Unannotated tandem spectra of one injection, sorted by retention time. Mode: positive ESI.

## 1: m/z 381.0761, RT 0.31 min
116.070;26
118.090;6
133.094;8
143.124;5
161.077;5
175.116;24
193.043;6
225.960;5
245.095;5
316.102;6
365.002;5
379.138;7
379.190;6
381.079;100

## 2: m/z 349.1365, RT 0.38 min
89.059;15
98.983;9
121.027;16
123.048;14
131.949;10
154.945;11
175.119;76
176.120;12
199.046;10
199.069;13
236.054;14
253.122;15
260.082;10
349.135;100

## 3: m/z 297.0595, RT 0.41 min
101.021;7
105.033;100
106.036;9
116.067;8
141.085;11
161.023;6
163.152;8
166.040;10
180.063;8
193.862;9
202.995;6
226.996;10
231.081;9
295.169;10

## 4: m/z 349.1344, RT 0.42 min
130.092;13
137.029;16
138.094;13
142.034;14
157.108;12
158.082;26
158.912;12
175.118;41
219.082;10
236.056;18
246.125;11
248.981;11
270.799;13
349.135;100

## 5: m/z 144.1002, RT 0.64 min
117.029;7
124.956;8
127.109;10
139.022;10
144.102;100

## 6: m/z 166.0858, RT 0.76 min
115.012;9
120.078;100
124.097;13
143.995;10
151.092;9
152.012;24
152.043;14
166.082;58

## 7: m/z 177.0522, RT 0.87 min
114.973;9
125.001;10
133.087;8
135.070;12
145.030;20
146.955;9
149.063;18
151.096;9
152.017;10
154.963;9
158.033;8
166.046;9
169.126;8
177.053;100

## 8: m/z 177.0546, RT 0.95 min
105.033;25
108.989;16
114.085;17
117.090;13
133.028;15
135.042;14
145.023;39
149.058;20
150.993;22
155.955;14
159.971;13
160.997;15
167.147;15
177.052;100

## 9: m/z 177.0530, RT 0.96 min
90.046;13
90.920;11
105.033;21
125.004;13
130.968;15
143.104;15
145.025;29
158.996;16
159.968;16
161.043;16
164.020;15
165.005;11
172.944;11
177.056;100

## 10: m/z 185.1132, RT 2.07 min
91.053;12
109.101;8
114.954;10
125.058;9
140.104;8
153.060;8
158.993;19
169.122;10
175.063;10
181.061;9
181.944;20
182.038;8
183.043;9
185.115;100

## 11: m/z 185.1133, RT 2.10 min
107.088;12
131.052;8
137.022;8
140.980;13
142.961;8
149.980;10
161.956;8
162.009;8
163.117;15
173.008;9
177.049;18
178.103;10
181.949;14
185.112;100

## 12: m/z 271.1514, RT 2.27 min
83.047;5
145.023;7
173.010;4
184.082;5
212.985;5
229.094;5
245.121;5
247.085;5
269.127;4
271.150;100

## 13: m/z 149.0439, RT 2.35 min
133.015;63
149.045;100

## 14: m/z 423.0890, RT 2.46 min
86.098;5
133.108;3
144.959;4
154.052;4
214.060;4
224.141;5
227.047;5
271.041;8
284.096;4
322.029;4
337.098;5
379.093;13
380.106;4
423.087;100

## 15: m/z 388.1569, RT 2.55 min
85.027;33
105.018;31
127.034;24
128.040;16
177.044;18
207.065;30
231.049;32
248.084;22
249.061;100
274.135;17
353.108;23
370.095;18
386.215;21
388.153;98

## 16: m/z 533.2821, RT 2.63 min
81.071;3
144.027;3
149.090;4
160.072;22
161.079;6
163.037;4
205.138;7
207.063;7
303.082;3
305.135;3
308.153;3
413.674;3
470.210;11
533.282;100

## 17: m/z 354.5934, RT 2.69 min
97.027;17
183.101;16
207.043;18
219.018;19
254.139;24
261.049;16
303.084;27
303.112;18
325.074;100
325.297;19
326.077;24
334.082;100
343.089;81
344.094;46

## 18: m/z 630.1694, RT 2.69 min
129.054;8
153.017;22
171.033;7
177.053;16
195.032;11
303.083;100
304.091;22
345.097;8
359.040;10
449.146;22
465.132;28
476.109;24
611.191;13
630.175;26

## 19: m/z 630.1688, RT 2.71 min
129.054;12
147.063;9
153.017;20
177.052;12
301.061;6
301.082;6
303.087;100
304.091;20
377.053;10
431.133;8
449.141;14
465.137;18
476.118;11
630.169;26

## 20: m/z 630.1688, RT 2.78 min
129.052;13
147.062;6
153.017;16
177.053;11
303.085;100
304.087;12
359.047;6
377.057;11
395.065;9
449.144;22
465.140;22
476.109;13
611.199;8
630.167;17

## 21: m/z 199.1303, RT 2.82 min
139.076;7
158.007;5
181.119;6
199.131;100

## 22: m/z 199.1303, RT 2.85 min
111.113;6
121.096;5
182.956;5
183.149;6
199.129;100

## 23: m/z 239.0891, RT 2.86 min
163.074;10
239.087;100

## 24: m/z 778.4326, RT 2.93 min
119.053;4
159.092;4
225.068;4
237.132;6
303.105;4
306.191;5
349.148;5
395.225;4
480.235;8
592.370;5
607.113;5
750.430;4
775.168;5
778.439;100

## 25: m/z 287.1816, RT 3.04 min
202.984;11
208.148;13
229.143;10
245.007;15
252.028;10
262.932;6
270.051;8
283.082;12
287.184;100

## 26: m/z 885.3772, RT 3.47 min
146.059;16
147.060;8
157.097;23
260.117;7
261.122;15
284.137;7
286.124;7
286.153;11
307.127;8
330.146;20
385.172;8
395.152;7
799.351;7
885.376;100

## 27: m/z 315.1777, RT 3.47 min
81.068;11
172.080;10
192.976;6
194.045;7
195.133;4
198.972;10
241.076;6
247.081;4
299.130;5
313.149;8
313.202;15
315.179;100

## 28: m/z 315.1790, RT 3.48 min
107.081;4
112.085;4
149.059;4
166.997;4
177.060;12
207.060;4
216.128;4
220.876;4
250.155;4
267.103;4
273.047;4
302.038;4
313.168;8
315.179;100

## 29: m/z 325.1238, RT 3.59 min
101.061;5
105.016;5
141.127;5
157.068;5
189.038;5
202.167;6
207.067;5
213.848;6
245.081;6
263.011;5
281.065;6
314.143;10
323.139;7
325.126;100

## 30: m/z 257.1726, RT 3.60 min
89.061;13
91.053;9
105.033;9
141.075;8
155.110;18
177.058;14
181.120;8
222.038;17
239.151;7
244.074;8
244.993;8
247.055;7
249.093;9
257.171;100

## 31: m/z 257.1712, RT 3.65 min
183.134;6
203.126;5
205.127;7
219.015;5
233.009;11
239.003;6
240.149;3
248.130;4
257.172;100

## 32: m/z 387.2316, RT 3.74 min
119.094;3
128.991;3
131.001;3
133.086;3
173.031;4
271.059;4
275.074;3
305.109;3
321.051;4
331.057;3
337.710;4
377.076;4
385.211;4
387.235;100

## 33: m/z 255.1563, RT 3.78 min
105.021;5
127.032;5
161.133;3
181.086;4
191.155;4
192.993;3
198.094;4
199.034;3
201.161;4
202.986;3
231.120;4
232.993;5
239.161;4
255.157;100

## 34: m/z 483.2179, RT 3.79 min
111.086;6
187.112;8
195.063;4
201.168;10
253.220;5
301.137;6
311.156;6
318.089;6
331.075;5
342.159;5
368.140;5
481.180;5
481.267;5
483.216;100

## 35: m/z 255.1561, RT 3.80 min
105.032;9
113.963;4
162.019;4
162.964;6
176.079;4
177.054;4
191.114;4
207.139;4
220.146;4
221.846;5
238.157;6
245.008;5
250.105;4
255.157;100

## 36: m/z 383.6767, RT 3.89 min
211.094;4
216.066;5
219.124;4
250.115;4
263.092;5
272.109;5
313.133;4
318.127;5
345.670;5
368.673;9
369.175;6
369.685;11
374.672;23
383.675;100

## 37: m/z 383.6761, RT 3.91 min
107.087;6
130.059;6
136.090;8
154.040;5
239.107;5
266.084;7
318.105;5
359.677;6
361.696;8
363.679;5
367.675;6
368.669;12
374.660;12
383.678;100

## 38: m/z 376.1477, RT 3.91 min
130.063;13
161.060;2
170.064;5
193.014;2
227.091;3
246.077;3
252.087;3
280.101;3
283.109;4
298.122;5
321.117;3
362.136;3
374.150;3
376.146;100

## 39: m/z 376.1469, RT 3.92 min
130.064;27
131.054;3
158.997;3
170.056;3
196.003;3
199.035;3
217.048;4
238.085;4
243.069;3
257.075;3
266.082;3
267.015;4
321.105;3
376.148;100

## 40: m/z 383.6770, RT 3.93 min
81.077;36
120.054;29
130.063;100
176.986;36
205.073;31
208.111;33
263.124;38
264.047;31
287.118;31
290.105;39
306.044;31
316.932;30
374.670;65
375.178;33

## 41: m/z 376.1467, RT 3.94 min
130.063;35
131.067;4
138.023;4
170.054;6
193.037;5
199.081;4
234.077;4
260.069;4
327.124;4
342.113;4
347.156;5
362.661;4
365.109;4
376.147;100

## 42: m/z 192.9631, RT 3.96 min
144.041;9
145.041;10
147.120;8
149.013;9
150.017;8
150.063;8
162.077;10
164.062;8
164.984;9
172.951;20
173.109;10
174.954;16
181.097;11
192.964;100

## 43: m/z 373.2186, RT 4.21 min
112.988;8
176.979;4
177.072;8
189.117;9
202.113;12
204.025;5
211.060;18
251.083;7
296.030;9
298.905;6
318.114;8
329.016;5
371.239;6
373.217;100

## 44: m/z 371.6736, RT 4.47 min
153.019;5
233.874;6
285.142;5
300.061;7
314.048;5
315.081;9
327.045;10
341.949;5
343.081;100
344.077;15
349.659;6
357.094;17
358.104;15
371.675;43

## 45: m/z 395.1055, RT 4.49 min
103.038;6
117.091;4
217.045;12
218.027;6
231.915;8
268.054;5
293.089;5
309.045;5
327.322;7
365.069;13
379.213;7
393.101;5
393.200;5
395.108;100

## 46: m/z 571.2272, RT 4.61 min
115.052;10
117.068;13
135.082;10
144.007;11
147.057;24
159.112;29
177.128;31
192.995;10
267.150;14
301.027;15
323.175;33
421.032;10
569.289;77
571.226;100

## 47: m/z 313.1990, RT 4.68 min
105.021;5
106.037;6
123.121;13
149.082;12
236.194;7
275.208;7
302.175;10
305.034;7
311.155;6
311.179;13
313.197;100

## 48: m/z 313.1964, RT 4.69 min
79.048;11
95.045;7
133.989;6
169.087;4
270.164;4
311.176;13
313.200;100

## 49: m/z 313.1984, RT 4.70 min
100.983;2
137.125;3
147.077;3
183.097;8
185.026;3
228.115;3
232.070;2
242.059;4
275.019;2
291.008;2
303.001;3
305.099;3
311.181;5
313.198;100

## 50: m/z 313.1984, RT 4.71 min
160.051;3
161.950;3
184.105;4
201.006;5
214.089;3
220.952;3
231.018;3
241.012;3
250.949;4
268.044;3
274.078;4
294.239;6
311.173;7
313.199;100

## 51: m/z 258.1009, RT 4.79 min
126.070;12
191.003;11
191.992;15
207.031;60
209.015;15
219.139;12
223.019;11
223.064;70
224.065;48
225.044;100
226.040;34
227.028;22
228.036;15
229.022;24

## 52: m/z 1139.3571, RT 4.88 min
365.063;6
395.110;100
396.112;21
767.232;16
768.235;6

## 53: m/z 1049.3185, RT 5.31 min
335.054;7
350.078;4
365.099;100
366.100;22
707.207;22
708.207;8

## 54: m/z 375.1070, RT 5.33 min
197.009;4
227.054;5
237.903;4
304.115;4
315.073;4
327.048;5
341.046;8
343.115;4
345.058;7
360.078;5
372.858;5
373.136;9
373.165;4
373.254;100

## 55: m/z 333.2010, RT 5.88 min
149.060;10
154.959;4
172.947;5
217.032;4
244.065;5
275.130;4
276.968;8
281.109;3
306.095;5
308.896;3
309.208;4
309.944;5
331.178;5
333.202;100

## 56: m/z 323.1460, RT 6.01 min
131.087;8
147.112;8
148.998;12
225.043;5
229.017;8
243.082;8
249.187;7
271.287;8
303.169;6
321.166;11
323.145;100

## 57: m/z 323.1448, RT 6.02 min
103.039;11
121.094;6
246.979;4
254.898;9
275.087;4
282.993;5
303.146;4
321.202;5
323.145;100

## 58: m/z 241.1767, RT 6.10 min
81.030;100
123.115;6
139.071;31
142.060;28
153.090;25
168.110;10
183.134;21
184.140;10
205.037;8
210.188;6
213.154;7
227.020;6
228.010;7
241.176;30

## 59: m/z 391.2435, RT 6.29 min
93.056;7
275.115;6
305.004;15
315.042;9
328.055;9
331.081;9
343.042;7
344.047;7
355.087;9
359.080;12
360.093;8
374.276;8
389.127;49
391.245;100

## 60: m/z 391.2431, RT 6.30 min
217.159;5
226.951;6
235.010;4
284.691;4
285.097;4
285.222;5
292.940;5
304.935;5
359.066;8
369.161;5
374.073;4
381.049;7
389.122;55
391.242;100

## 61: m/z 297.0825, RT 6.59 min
147.118;34
155.968;37
167.145;40
190.991;55
205.196;42
225.040;35
236.954;35
248.981;37
265.022;35
266.996;100
268.992;44
281.047;47
283.032;94
284.032;39

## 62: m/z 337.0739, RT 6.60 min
121.100;5
187.029;8
197.015;9
210.939;5
226.037;5
226.062;7
227.043;5
228.048;6
233.121;4
263.004;9
266.994;7
281.050;6
289.209;6
337.076;100

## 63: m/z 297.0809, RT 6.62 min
89.058;18
225.042;49
226.038;15
227.024;17
230.015;21
257.245;23
266.997;37
267.993;17
281.055;33
283.027;100
283.174;39
285.023;17
292.942;11
297.085;22

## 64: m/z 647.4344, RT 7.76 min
89.058;17
107.071;13
133.085;39
167.113;12
175.096;13
177.114;22
233.188;21
277.218;38
321.241;28
327.210;12
459.189;11
465.025;11
535.310;18
647.441;100

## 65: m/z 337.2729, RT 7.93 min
94.066;13
95.084;11
105.065;14
107.065;8
142.964;10
165.078;7
180.143;8
186.134;7
213.031;12
245.223;7
278.891;7
321.207;10
337.276;100

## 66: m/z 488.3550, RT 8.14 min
89.058;34
121.065;24
133.084;39
165.091;17
177.109;8
209.115;23
233.191;19
277.210;17
359.202;24
471.331;100
472.338;8
473.354;9
485.266;10
486.266;11

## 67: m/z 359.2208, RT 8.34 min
121.064;7
121.101;5
190.051;6
238.075;9
262.949;11
332.407;8
359.222;100

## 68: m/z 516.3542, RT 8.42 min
121.062;14
133.085;38
165.098;13
170.971;12
177.112;22
209.118;25
233.194;19
277.208;20
322.244;25
359.205;21
456.254;13
495.375;15
508.845;15
516.350;100

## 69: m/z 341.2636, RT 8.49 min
147.067;3
189.042;4
227.124;7
228.131;5
241.143;4
271.149;4
272.932;3
278.212;3
284.847;5
315.128;4
320.013;4
327.201;4
338.287;3
341.265;100

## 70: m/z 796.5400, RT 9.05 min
89.059;16
121.074;7
131.067;7
133.082;14
147.079;7
193.123;6
215.088;7
233.191;22
234.194;7
235.141;5
277.217;11
329.222;7
548.244;6
796.546;100

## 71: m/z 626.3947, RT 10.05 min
155.073;4
199.096;4
233.191;3
262.107;3
287.144;10
331.176;3
359.703;3
450.267;3
553.297;3
606.430;3
619.913;4
623.437;7
624.501;3
626.395;100

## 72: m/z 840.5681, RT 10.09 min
89.058;43
133.084;36
147.069;18
189.096;16
191.106;26
227.131;15
233.191;41
233.214;32
277.226;42
278.219;28
284.941;16
332.849;18
823.557;25
840.570;100

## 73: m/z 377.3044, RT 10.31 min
84.074;7
118.071;9
120.088;9
150.083;9
159.113;8
173.136;7
179.142;13
180.148;8
233.206;8
291.123;7
321.227;7
321.253;12
370.303;8
377.299;100

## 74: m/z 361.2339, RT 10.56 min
158.971;14
313.287;4
315.228;8
331.810;10
332.956;6
347.200;6
361.232;100

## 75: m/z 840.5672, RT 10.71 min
89.057;14
121.063;16
133.087;28
148.090;8
149.098;9
178.113;8
233.188;33
277.221;9
298.082;9
419.224;12
727.107;8
823.530;11
824.534;15
840.574;100

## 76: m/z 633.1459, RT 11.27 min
223.062;11
225.071;14
268.006;9
268.979;9
287.006;13
300.054;9
301.052;18
302.056;9
355.066;10
357.065;13
371.093;10
372.098;18
373.087;10
633.151;100

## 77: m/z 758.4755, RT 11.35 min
199.094;5
246.102;3
271.152;4
287.146;4
435.219;2
436.241;3
507.275;2
523.259;7
524.284;3
685.352;2
754.516;5
755.528;4
756.526;3
758.474;100

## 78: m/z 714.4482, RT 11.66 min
133.089;2
262.252;15
263.253;3
280.260;3
287.153;3
516.481;4
517.485;2
534.488;9
535.493;5
696.543;17
697.541;6
710.499;6
711.506;6
714.448;100

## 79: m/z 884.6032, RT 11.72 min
89.057;15
147.084;14
233.181;27
275.236;15
315.173;8
382.890;9
655.350;11
679.404;9
706.212;9
713.447;17
714.450;10
757.465;13
867.558;11
884.595;100

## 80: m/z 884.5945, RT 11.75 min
89.057;13
133.085;23
149.101;11
165.092;25
169.036;10
209.135;10
233.191;20
277.210;37
477.819;11
581.354;15
713.437;20
715.448;11
867.573;25
884.595;100

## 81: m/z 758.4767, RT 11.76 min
89.058;2
155.074;4
171.064;4
199.092;5
200.099;3
259.117;3
375.200;3
419.226;2
507.269;2
669.402;4
699.389;2
754.532;4
755.516;5
758.472;100

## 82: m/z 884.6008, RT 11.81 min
87.037;10
89.060;10
119.039;6
145.060;7
233.184;14
245.094;8
277.210;14
381.363;6
713.448;15
713.492;8
731.603;8
867.582;12
869.571;7
884.597;100

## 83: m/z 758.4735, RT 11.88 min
155.069;3
259.109;3
287.145;4
331.171;9
391.188;3
391.204;3
419.233;4
435.217;3
507.273;5
508.282;3
685.370;6
754.522;7
755.542;4
758.470;100

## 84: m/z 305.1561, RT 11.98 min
186.018;10
263.830;5
303.143;6
305.155;100

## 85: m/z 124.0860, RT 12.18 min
123.087;14
123.968;16
124.087;100

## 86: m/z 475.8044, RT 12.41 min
133.087;100
190.905;20
233.193;28
277.212;30
409.243;20
411.234;41
411.728;52
459.268;33
464.813;65
465.255;23
465.804;25
467.291;60
467.787;52
475.797;88

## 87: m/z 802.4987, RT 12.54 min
89.058;6
178.122;4
199.088;5
215.089;6
233.188;7
287.145;6
331.180;4
375.198;11
479.240;7
551.307;6
669.416;4
670.421;5
798.553;12
802.501;100

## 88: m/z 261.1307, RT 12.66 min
230.891;12
251.908;7
261.128;100

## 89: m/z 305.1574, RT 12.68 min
80.946;3
82.940;3
117.089;6
140.066;2
162.905;3
227.128;7
267.021;3
271.161;3
272.160;3
285.241;4
303.138;8
303.234;2
305.156;100

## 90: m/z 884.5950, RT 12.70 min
133.085;32
135.078;7
166.096;7
177.113;16
233.187;35
234.194;7
248.906;10
277.219;20
377.203;7
384.757;10
713.449;73
714.452;28
867.579;11
884.595;100

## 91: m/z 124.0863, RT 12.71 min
123.049;5
123.089;16
123.961;22
124.053;13
124.085;100

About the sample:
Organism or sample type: Citrus sinensis
Mass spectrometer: maXis 4G
Study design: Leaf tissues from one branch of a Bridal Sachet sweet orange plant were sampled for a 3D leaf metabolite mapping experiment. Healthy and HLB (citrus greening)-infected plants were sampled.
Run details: material: leaf; extract: ethanol (100%)
Project: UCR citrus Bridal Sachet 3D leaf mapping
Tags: citrus, orange, HLB, greening, leaf
Accession: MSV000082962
